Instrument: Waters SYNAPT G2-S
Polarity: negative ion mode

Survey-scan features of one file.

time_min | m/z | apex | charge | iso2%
6.95 | 427.112 | 1.1e4 | 1 | -
6.95 | 137.061 | 9.4e3 | - | -
6.95 | 495.980 | 8.7e3 | - | -
6.95 | 559.024 | 8.7e3 | - | -
6.95 | 121.065 | 7.9e3 | - | -
6.95 | 297.066 | 6.8e3 | - | -
6.95 | 407.103 | 6.0e3 | - | -
6.95 | 496.003 | 5.7e3 | - | -
6.95 | 445.047 | 5.6e3 | - | -
6.95 | 364.963 | 5.4e3 | - | -
6.95 | 307.131 | 4.6e3 | - | -
6.95 | 745.184 | 4.3e3 | - | -
6.95 | 680.296 | 3.9e3 | - | -
6.95 | 217.018 | 3.4e3 | - | -
6.95 | 750.151 | 3.2e3 | - | -
6.97 | 817.169 | 2.0e4 | 1 | -
6.97 | 379.072 | 1.5e4 | - | -
6.97 | 266.995 | 1.2e4 | - | -
6.97 | 682.162 | 8.6e3 | - | -
6.97 | 469.149 | 7.0e3 | - | -
6.97 | 241.120 | 6.8e3 | - | -
6.97 | 330.016 | 6.4e3 | - | -
6.97 | 439.110 | 6.0e3 | - | -
6.97 | 537.138 | 5.4e3 | - | -
6.97 | 217.051 | 3.7e3 | - | -
6.97 | 289.039 | 3.7e3 | - | -
6.97 | 383.210 | 3.3e3 | - | -
6.97 | 252.985 | 3.1e3 | - | -
6.99 | 762.178 | 2.7e4 | 1 | -
6.99 | 669.116 | 2.3e4 | 1 | 14
6.99 | 227.058 | 1.7e4 | - | -
6.99 | 373.131 | 1.6e4 | 1 | -
6.99 | 263.060 | 1.5e4 | - | -
6.99 | 714.247 | 1.5e4 | - | -
6.99 | 271.048 | 1.3e4 | - | -
6.99 | 393.097 | 1.2e4 | - | -
6.99 | 806.143 | 9.5e3 | 1 | -
6.99 | 587.121 | 9.3e3 | - | -
6.99 | 365.147 | 8.9e3 | - | -
6.99 | 649.092 | 7.9e3 | 1 | -
6.99 | 800.134 | 7.5e3 | - | -
6.99 | 231.070 | 6.9e3 | - | -
6.99 | 400.127 | 5.6e3 | - | -
6.99 | 275.110 | 5.5e3 | - | -
6.99 | 213.023 | 5.5e3 | - | -
6.99 | 457.184 | 5.4e3 | - | -
6.99 | 351.057 | 5.2e3 | - | -
6.99 | 487.164 | 5.2e3 | - | -
6.99 | 531.122 | 5.0e3 | - | -
6.99 | 441.090 | 3.8e3 | - | -
6.99 | 408.045 | 3.7e3 | - | -
6.99 | 685.089 | 3.2e3 | - | -
7.00 | 847.182 | 2.9e4 | 1 | 24
7.00 | 309.012 | 1.7e4 | - | -
7.00 | 1143.306 | 1.3e4 | 1 | -
7.00 | 286.004 | 9.0e3 | - | -
7.00 | 541.125 | 8.3e3 | - | -
7.00 | 342.067 | 8.1e3 | - | -
7.00 | 359.094 | 8.1e3 | - | -
7.00 | 375.088 | 8.1e3 | - | -
7.00 | 322.097 | 5.7e3 | - | -
7.00 | 863.156 | 5.3e3 | - | -
7.00 | 471.200 | 5.2e3 | - | -
7.00 | 529.049 | 4.7e3 | - | -
7.00 | 381.090 | 4.1e3 | - | -
7.00 | 754.136 | 4.0e3 | - | -
7.00 | 130.087 | 3.1e3 | - | -
7.02 | 348.132 | 3.1e4 | 1 | 85
7.02 | 149.061 | 2.8e4 | 1 | -
7.02 | 303.019 | 2.6e4 | 1 | -
7.02 | 181.087 | 2.6e4 | - | -
7.02 | 363.183 | 2.6e4 | 1 | -
7.02 | 166.063 | 2.2e4 | - | -
7.02 | 833.202 | 2.1e4 | 1 | -
7.02 | 249.026 | 1.6e4 | - | -
7.02 | 223.063 | 1.2e4 | - | -
7.02 | 172.098 | 1.2e4 | - | -
7.02 | 287.108 | 9.9e3 | - | -
7.02 | 545.101 | 8.9e3 | - | -
7.02 | 869.163 | 7.1e3 | 1 | -
7.02 | 399.181 | 6.8e3 | - | -
7.02 | 367.163 | 5.6e3 | - | -
7.02 | 536.149 | 4.7e3 | - | -
7.02 | 324.059 | 4.3e3 | - | -
7.02 | 238.074 | 4.0e3 | - | -
7.02 | 289.077 | 3.9e3 | - | -
7.04 | 292.087 | 2.5e4 | - | -
7.04 | 303.056 | 2.3e4 | 1 | -
7.04 | 264.092 | 2.2e4 | - | -
7.04 | 545.081 | 1.7e4 | - | -
7.04 | 328.105 | 1.0e4 | - | -
7.04 | 726.305 | 1.0e4 | - | -
7.04 | 316.000 | 1.0e4 | - | -
7.04 | 329.035 | 7.8e3 | - | -
7.04 | 560.117 | 6.8e3 | - | -
7.04 | 443.117 | 5.5e3 | - | -
7.04 | 222.027 | 5.4e3 | - | -
7.04 | 380.995 | 5.4e3 | - | -
7.04 | 403.121 | 4.2e3 | - | -
7.04 | 557.102 | 4.0e3 | - | -
7.04 | 341.036 | 3.9e3 | - | -
7.04 | 327.145 | 3.5e3 | - | -
7.04 | 375.036 | 3.4e3 | - | -
7.04 | 523.151 | 3.3e3 | - | -
7.04 | 583.127 | 3.0e3 | - | -
7.06 | 311.126 | 2.3e4 | - | -
7.06 | 344.148 | 1.7e4 | - | -
7.06 | 302.126 | 1.2e4 | - | -
7.06 | 326.137 | 9.6e3 | - | -
7.06 | 234.081 | 8.9e3 | - | -
7.06 | 326.074 | 7.3e3 | - | -
7.06 | 342.115 | 6.9e3 | - | -
7.06 | 743.148 | 5.7e3 | - | -
7.06 | 399.142 | 5.4e3 | - | -
7.06 | 557.163 | 4.5e3 | - | -
7.06 | 325.052 | 4.4e3 | - | -
7.06 | 299.081 | 4.0e3 | - | -
7.06 | 497.181 | 3.8e3 | - | -
7.06 | 327.054 | 3.0e3 | - | -
7.07 | 353.080 | 2.6e4 | - | -
7.07 | 429.190 | 2.0e4 | - | -
7.07 | 210.078 | 1.6e4 | - | -
7.07 | 370.134 | 1.2e4 | - | -
7.07 | 240.125 | 1.1e4 | - | -
7.07 | 280.131 | 1.0e4 | - | -
7.07 | 287.125 | 1.0e4 | - | -
7.07 | 243.082 | 8.5e3 | - | -
7.07 | 279.019 | 8.1e3 | - | -
7.07 | 475.164 | 7.3e3 | - | -
7.07 | 276.986 | 5.8e3 | - | -
7.07 | 381.083 | 4.8e3 | - | -
7.07 | 292.052 | 4.6e3 | - | -
7.07 | 601.192 | 4.4e3 | - | -
7.07 | 308.118 | 4.0e3 | - | -
7.07 | 167.036 | 3.0e3 | - | -
7.09 | 275.005 | 2.9e4 | 1 | 20
7.09 | 563.122 | 2.7e4 | - | -
7.09 | 369.168 | 2.5e4 | 1 | -
7.09 | 411.110 | 2.3e4 | - | -
7.09 | 150.032 | 2.2e4 | - | -
7.09 | 262.076 | 1.6e4 | - | -
7.09 | 678.163 | 1.5e4 | - | -
7.09 | 242.997 | 1.5e4 | - | -
7.09 | 279.102 | 1.2e4 | - | -
7.09 | 719.185 | 1.0e4 | - | -
7.09 | 261.125 | 1.0e4 | - | -
7.09 | 150.056 | 9.7e3 | - | -
7.09 | 304.998 | 8.7e3 | - | -
7.09 | 311.075 | 8.5e3 | - | -
7.09 | 543.093 | 7.6e3 | - | -
7.09 | 473.108 | 7.1e3 | - | -
7.09 | 464.127 | 6.6e3 | - | -
7.09 | 295.087 | 6.0e3 | - | -
7.09 | 309.147 | 5.3e3 | - | -
7.09 | 267.135 | 5.1e3 | - | -
7.09 | 323.124 | 4.9e3 | - | -
7.09 | 293.088 | 3.9e3 | - | -
7.12 | 237.125 | 2.7e4 | - | -
7.12 | 293.107 | 1.8e4 | - | -
7.12 | 195.114 | 1.5e4 | - | -
7.12 | 435.142 | 1.4e4 | - | -
7.12 | 658.226 | 1.3e4 | - | -
7.12 | 285.092 | 1.1e4 | - | -
7.12 | 555.116 | 1.1e4 | - | -
7.12 | 308.078 | 8.8e3 | - | -
7.12 | 321.065 | 7.6e3 | - | -
7.12 | 221.047 | 7.5e3 | - | -
7.12 | 711.177 | 7.3e3 | - | -
7.12 | 427.108 | 5.8e3 | - | -
7.12 | 397.114 | 5.5e3 | - | -
7.12 | 669.206 | 4.3e3 | - | -
7.14 | 301.003 | 2.3e4 | 1 | 72
7.14 | 359.115 | 2.2e4 | 1 | -
7.14 | 288.019 | 2.2e4 | - | -
7.14 | 253.017 | 1.9e4 | - | -
7.14 | 123.044 | 1.7e4 | - | -
7.14 | 335.078 | 1.5e4 | 1 | -
7.14 | 236.989 | 1.2e4 | - | -
7.14 | 250.072 | 1.2e4 | - | -
7.14 | 455.114 | 9.2e3 | - | -
7.14 | 404.110 | 9.0e3 | - | -
7.14 | 290.107 | 8.7e3 | - | -
7.14 | 266.995 | 8.6e3 | - | -
7.14 | 193.035 | 8.4e3 | - | -
7.14 | 181.014 | 8.2e3 | - | -
7.14 | 273.044 | 7.1e3 | - | -
7.14 | 345.156 | 6.4e3 | - | -
7.14 | 442.143 | 6.3e3 | - | -
7.14 | 427.061 | 6.0e3 | - | -
7.14 | 387.128 | 5.8e3 | - | -
7.14 | 262.010 | 4.5e3 | - | -
7.14 | 316.085 | 4.3e3 | - | -
7.14 | 557.221 | 4.3e3 | - | -
7.14 | 341.091 | 4.3e3 | - | -
7.14 | 317.143 | 3.9e3 | - | -
7.14 | 624.106 | 3.5e3 | - | -
7.14 | 469.130 | 3.5e3 | - | -
7.14 | 313.139 | 3.4e3 | - | -
7.14 | 389.147 | 3.2e3 | - | -
7.15 | 137.024 | 2.5e4 | - | -
